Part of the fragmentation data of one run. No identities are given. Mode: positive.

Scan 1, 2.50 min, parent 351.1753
105.032 63
107.050 100
126.985 48
161.097 50
166.007 58
167.080 54
194.071 58
231.061 50
231.103 58
248.114 63
273.128 50
284.029 58
322.143 50
341.673 50

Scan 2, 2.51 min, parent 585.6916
186.121 83
203.067 66
229.118 60
233.128 77
267.165 66
281.136 100
283.153 72
323.151 79
325.162 74
337.105 85
481.214 66
556.620 66
580.629 64
583.208 64

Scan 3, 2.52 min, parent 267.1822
105.071 34
125.059 33
139.105 31
145.097 33
165.097 47
166.056 31
169.082 31
181.083 42
205.115 40
209.114 52
231.106 31
249.147 75
265.104 100
265.145 76

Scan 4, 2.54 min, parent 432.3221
133.086 35
175.097 6
177.111 20
212.018 3
221.139 7
235.025 4
283.092 4
283.176 7
307.175 4
327.200 4
371.225 4
415.253 100
416.260 19
417.259 14

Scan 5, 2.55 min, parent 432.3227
133.087 27
175.097 6
177.113 18
184.071 6
203.112 5
221.142 14
239.150 6
309.189 6
327.204 6
327.392 5
415.252 100
416.254 36
429.206 7
430.198 6

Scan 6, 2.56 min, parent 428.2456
104.107 82
105.110 33
125.000 50
149.061 28
184.074 100
219.144 26
226.097 30
331.130 26
379.093 26
383.262 26
385.219 26
410.191 38
410.241 26
415.256 36

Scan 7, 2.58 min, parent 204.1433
105.035 7
132.104 6
143.107 100
144.111 10
149.024 6
157.100 6
158.116 27
169.114 6
173.085 6
175.050 6
180.055 7
188.060 6
189.095 6
202.178 63

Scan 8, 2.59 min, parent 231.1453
110.028 10
111.081 25
119.090 10
131.000 9
137.096 10
139.075 15
156.062 10
157.087 100
158.090 17
184.174 12
195.037 15
209.098 10
213.110 39
224.114 11

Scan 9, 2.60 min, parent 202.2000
111.082 8
122.108 9
132.103 17
133.109 16
135.126 8
143.107 100
144.112 13
151.073 8
158.117 18
161.011 9
161.137 8
171.046 8
195.034 8
200.201 8

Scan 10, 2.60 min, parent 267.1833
112.048 29
177.081 27
191.108 29
206.139 27
211.004 26
213.110 99
221.161 33
229.015 29
231.126 76
232.127 37
247.025 36
249.114 39
249.145 27
265.141 100

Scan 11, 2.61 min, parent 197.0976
95.050 61
95.085 56
119.053 71
126.039 66
135.084 63
140.048 88
151.074 83
154.024 68
155.100 61
163.075 88
164.081 100
164.104 59
179.079 73
181.083 71

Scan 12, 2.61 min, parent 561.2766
181.049 15
195.033 37
213.043 50
217.050 11
231.055 45
249.012 11
249.064 9
250.065 9
260.103 13
379.176 10
385.159 19
387.132 100
388.133 30
403.102 15

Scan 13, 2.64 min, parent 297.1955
91.050 69
109.101 67
135.119 77
153.029 85
178.091 69
200.077 69
211.079 100
217.038 82
229.070 69
238.093 69
257.242 74
263.131 85
278.133 92
295.108 79

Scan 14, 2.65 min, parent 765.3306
99.084 42
115.967 48
160.084 47
173.061 42
185.044 47
217.085 58
232.083 50
265.110 100
266.105 50
267.109 62
405.102 50
419.169 50
439.146 67
688.274 45

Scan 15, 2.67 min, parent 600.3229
129.066 4
159.080 9
187.076 10
189.092 10
204.078 9
231.100 10
249.111 100
250.116 27
251.124 9
267.122 49
268.123 8
283.151 4
373.125 5
443.234 5

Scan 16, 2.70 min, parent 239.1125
99.042 56
105.035 60
109.067 28
120.084 29
122.073 28
129.091 29
163.077 67
189.092 37
205.119 38
219.103 100
220.107 46
221.121 32
237.151 77
237.191 29

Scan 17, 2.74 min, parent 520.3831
133.086 41
177.113 29
221.137 13
265.163 14
281.136 21
283.168 7
309.191 16
353.222 10
397.240 9
459.285 16
503.306 100
504.310 42
505.317 16
517.940 9

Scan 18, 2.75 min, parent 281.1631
105.072 35
120.088 30
121.023 53
123.044 53
139.038 43
149.095 30
163.072 32
165.089 100
183.104 49
244.137 36
247.138 55
265.144 54
271.049 35
279.122 50

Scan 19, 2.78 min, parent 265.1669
107.048 65
118.075 49
127.113 51
144.052 51
167.067 51
187.109 67
193.092 92
194.096 49
203.090 51
208.064 51
229.122 59
247.138 71
249.112 100
263.116 65

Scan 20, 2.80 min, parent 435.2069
161.059 17
167.069 100
181.049 44
219.104 26
221.084 16
233.080 52
235.096 45
251.089 18
263.091 23
387.147 34
388.146 21
399.145 22
417.151 96
418.155 24

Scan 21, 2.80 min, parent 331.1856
105.035 20
122.038 31
137.059 30
149.060 81
151.075 54
163.073 33
182.071 17
189.092 42
195.080 20
253.121 19
255.100 49
285.114 49
287.128 100
313.143 49

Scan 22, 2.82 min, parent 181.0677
95.013 15
97.972 24
108.019 23
110.037 21
123.009 25
125.060 46
137.020 19
138.029 21
141.148 14
141.958 15
153.054 100
165.054 14
166.015 16
171.064 18

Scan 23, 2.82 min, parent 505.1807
111.046 36
165.129 59
181.048 63
209.156 100
210.161 93
214.192 37
217.082 39
247.095 43
265.112 53
283.142 55
291.039 39
413.085 37
502.120 53
503.146 40

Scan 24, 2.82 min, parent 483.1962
121.030 6
125.061 8
137.059 8
153.055 6
181.049 100
182.052 16
199.059 15
207.065 7
231.067 13
232.061 7
241.068 6
283.149 18
325.088 10
343.100 16

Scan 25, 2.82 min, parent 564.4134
133.087 15
177.112 14
205.094 6
307.152 13
337.109 12
353.225 13
415.251 6
481.192 8
495.305 6
503.307 9
529.321 8
547.332 100
548.336 41
549.343 7

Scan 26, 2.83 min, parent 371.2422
105.069 14
121.101 14
122.072 14
131.089 10
133.101 59
135.078 15
137.096 36
149.131 13
173.129 13
191.143 100
192.146 12
209.153 45
369.224 64
371.242 11

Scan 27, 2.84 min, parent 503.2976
107.085 4
109.065 5
121.102 5
122.071 4
133.101 30
135.080 7
137.096 23
149.131 10
191.143 52
192.147 7
209.153 100
210.156 12
211.158 4
371.205 10

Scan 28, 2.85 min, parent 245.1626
97.099 14
107.086 24
125.096 100
126.099 26
135.079 15
143.106 22
153.092 24
171.101 87
172.106 13
183.104 16
189.112 74
207.139 10
211.137 12
227.127 26

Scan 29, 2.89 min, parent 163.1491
83.979 5
89.061 6
90.068 7
101.097 15
103.055 5
105.036 10
107.070 100
119.006 6
119.051 6
119.114 5
131.049 12
134.060 5
141.065 6
145.016 8

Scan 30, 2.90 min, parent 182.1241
100.989 2
107.071 15
111.011 2
113.026 5
129.022 3
131.037 4
145.017 3
154.075 8
157.053 3
163.133 100
164.136 12
175.065 2

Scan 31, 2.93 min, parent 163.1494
89.058 6
101.096 41
105.033 17
106.037 6
107.070 100
108.074 7
109.075 4
118.062 5
123.081 8
126.967 4
133.064 5
135.079 5
145.099 4
151.068 4

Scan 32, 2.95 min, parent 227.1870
99.043 17
109.101 72
123.080 30
125.097 45
127.111 40
133.101 14
149.131 19
151.111 71
153.090 23
167.144 15
169.122 21
191.142 27
209.154 100
210.158 21

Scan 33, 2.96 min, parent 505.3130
95.085 7
109.102 5
119.083 13
135.118 12
136.122 4
175.149 5
193.161 15
209.152 10
211.168 100
212.174 11
261.106 5
267.158 7
373.220 5
374.230 4

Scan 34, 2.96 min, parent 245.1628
97.101 13
125.097 45
126.098 8
135.083 7
143.107 10
153.092 7
163.106 9
171.101 100
172.107 6
183.097 10
189.112 38
219.093 6
227.127 58
237.100 7

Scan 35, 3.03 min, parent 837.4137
145.064 17
167.070 44
173.058 24
190.064 29
205.085 72
217.085 36
235.097 26
265.107 100
266.107 27
315.087 29
330.110 30
331.119 14
401.159 62
402.161 34

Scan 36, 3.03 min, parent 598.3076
145.067 16
167.070 22
173.060 13
190.064 14
205.086 51
217.086 20
235.098 46
247.095 14
265.106 100
266.110 19
315.088 11
401.157 51
402.159 12
519.161 16

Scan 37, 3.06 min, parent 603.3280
181.051 5
205.086 5
209.048 26
227.059 60
228.064 7
245.069 55
246.070 6
263.079 22
265.107 7
365.135 8
415.164 100
416.166 26
417.161 7
433.172 7

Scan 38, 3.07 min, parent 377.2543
107.087 19
119.050 10
125.095 21
151.043 11
171.101 100
172.104 15
173.103 15
185.113 12
186.120 12
189.112 91
194.162 10
212.170 10
213.172 11
375.163 11

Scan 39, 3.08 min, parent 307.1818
99.040 24
117.051 40
139.081 28
143.106 25
151.043 28
193.050 24
223.135 25
241.198 26
271.127 25
271.183 25
273.154 24
287.161 30
289.167 38
305.138 100

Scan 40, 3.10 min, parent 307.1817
126.101 44
127.039 50
145.048 67
155.097 46
162.983 44
163.082 63
175.047 52
226.103 44
231.142 44
245.048 44
268.091 48
284.146 67
296.163 50
305.138 100

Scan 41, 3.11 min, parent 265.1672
133.107 22
135.029 21
158.070 21
173.061 36
198.080 24
205.086 50
205.118 26
207.135 27
209.118 100
210.119 38
213.127 27
235.055 21
249.151 47
263.125 46

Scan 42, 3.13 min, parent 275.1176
102.093 7
107.049 100
108.055 22
109.065 13
137.098 7
167.046 7
169.049 15
183.060 9
192.070 6
231.112 7
235.128 8
245.135 8
257.114 7
273.111 7

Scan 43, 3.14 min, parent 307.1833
105.031 29
110.977 23
144.042 39
167.069 25
188.112 23
211.084 27
216.134 24
223.108 28
231.135 25
235.076 23
249.124 26
265.075 25
291.132 100
305.135 34

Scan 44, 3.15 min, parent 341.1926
105.034 48
108.056 10
161.057 10
163.075 100
169.051 20
170.058 11
171.055 13
181.050 15
236.068 9
251.054 9
267.152 14
276.156 9
324.101 11
339.215 10

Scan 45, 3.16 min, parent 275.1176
95.058 6
101.021 7
107.050 11
127.072 6
137.063 7
138.127 7
150.128 6
162.093 6
211.129 6
223.171 7
229.166 7
232.181 100
233.182 27
267.037 6

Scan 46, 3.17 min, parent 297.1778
99.044 11
105.070 11
106.071 7
107.049 33
121.099 7
123.080 7
133.064 100
134.066 21
165.093 8
177.089 12
191.106 21
219.138 8
237.088 14
279.145 11

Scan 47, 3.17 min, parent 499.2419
105.067 39
115.040 25
118.088 29
145.059 34
181.049 48
193.086 26
265.077 32
335.191 33
337.108 100
404.718 29
496.179 43
496.688 40
497.166 48
497.268 40

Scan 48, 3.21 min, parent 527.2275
110.036 2
125.059 3
140.046 2
153.054 10
154.064 3
181.050 100
182.053 10
185.081 20
186.085 2
199.060 12
325.092 9
343.101 23
344.106 3

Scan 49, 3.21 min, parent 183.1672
97.971 9
98.977 7
99.062 7
127.074 7
127.115 8
145.101 13
153.053 11
154.123 10
155.043 7
156.138 100
157.140 27
165.090 19
171.062 11
181.049 29

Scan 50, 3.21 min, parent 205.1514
119.079 11
123.085 10
133.068 11
143.083 9
149.111 10
160.988 10
165.137 12
173.064 11
178.119 100
182.105 14
185.102 11
187.079 10
196.136 11
202.088 11

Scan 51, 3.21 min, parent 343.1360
95.087 10
105.035 34
105.071 10
137.059 39
140.046 18
149.093 12
153.055 11
163.075 97
164.081 27
181.049 100
199.060 22
323.179 11
325.087 47
341.193 12

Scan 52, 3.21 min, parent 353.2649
98.935 16
108.041 18
134.096 17
171.100 22
172.097 17
230.074 17
295.040 17
299.157 22
299.195 26
317.185 17
335.141 29
335.212 20
351.174 100
351.209 45

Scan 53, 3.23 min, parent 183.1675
95.017 8
97.971 7
121.099 7
121.976 6
138.032 8
139.114 8
153.056 20
154.123 6
156.137 100
157.146 14
164.134 7
165.086 7
172.066 7
181.048 60

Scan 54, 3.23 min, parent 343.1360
105.034 51
106.036 9
132.974 12
149.058 26
163.074 100
164.078 19
181.051 23
238.057 11
265.016 14
283.028 17
284.036 10
293.178 9
309.203 10
311.192 10

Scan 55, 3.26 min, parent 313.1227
105.034 34
149.060 100
149.095 12
151.041 46
165.089 12
173.129 11
181.063 11
190.074 12
204.094 9
211.073 13
279.139 14
295.082 18
296.082 13
297.149 20

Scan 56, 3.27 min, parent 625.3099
91.052 11
138.059 11
145.049 12
151.039 23
153.049 16
155.072 15
181.050 100
199.059 20
265.142 47
311.150 12
325.092 13
343.101 39
344.109 17
598.238 17

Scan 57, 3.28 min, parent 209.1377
91.054 12
103.053 15
105.032 50
109.065 11
111.043 33
111.082 15
145.104 14
149.058 100
150.060 14
153.128 21
163.112 30
173.094 13
181.126 25
191.104 16

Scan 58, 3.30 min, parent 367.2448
105.069 9
161.098 9
199.076 7
205.078 9
205.122 8
221.117 8
251.126 44
252.130 12
265.137 12
291.158 8
293.133 9
309.168 27
365.136 100
365.194 25

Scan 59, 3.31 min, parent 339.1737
105.033 9
105.071 12
123.044 8
131.084 9
134.092 8
138.066 8
138.892 11
151.006 8
180.113 8
185.056 10
323.186 9
337.105 100
337.197 23
339.177 31

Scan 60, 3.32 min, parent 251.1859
109.069 50
123.078 54
125.099 52
172.045 58
175.150 100
181.056 52
191.107 87
209.084 52
211.095 69
211.130 52
215.112 56
231.133 52
232.077 83
249.152 75

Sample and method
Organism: Homo sapiens
Mass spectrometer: maXis
Preparation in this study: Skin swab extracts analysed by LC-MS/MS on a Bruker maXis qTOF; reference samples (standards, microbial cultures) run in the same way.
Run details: material: skin swab
Study: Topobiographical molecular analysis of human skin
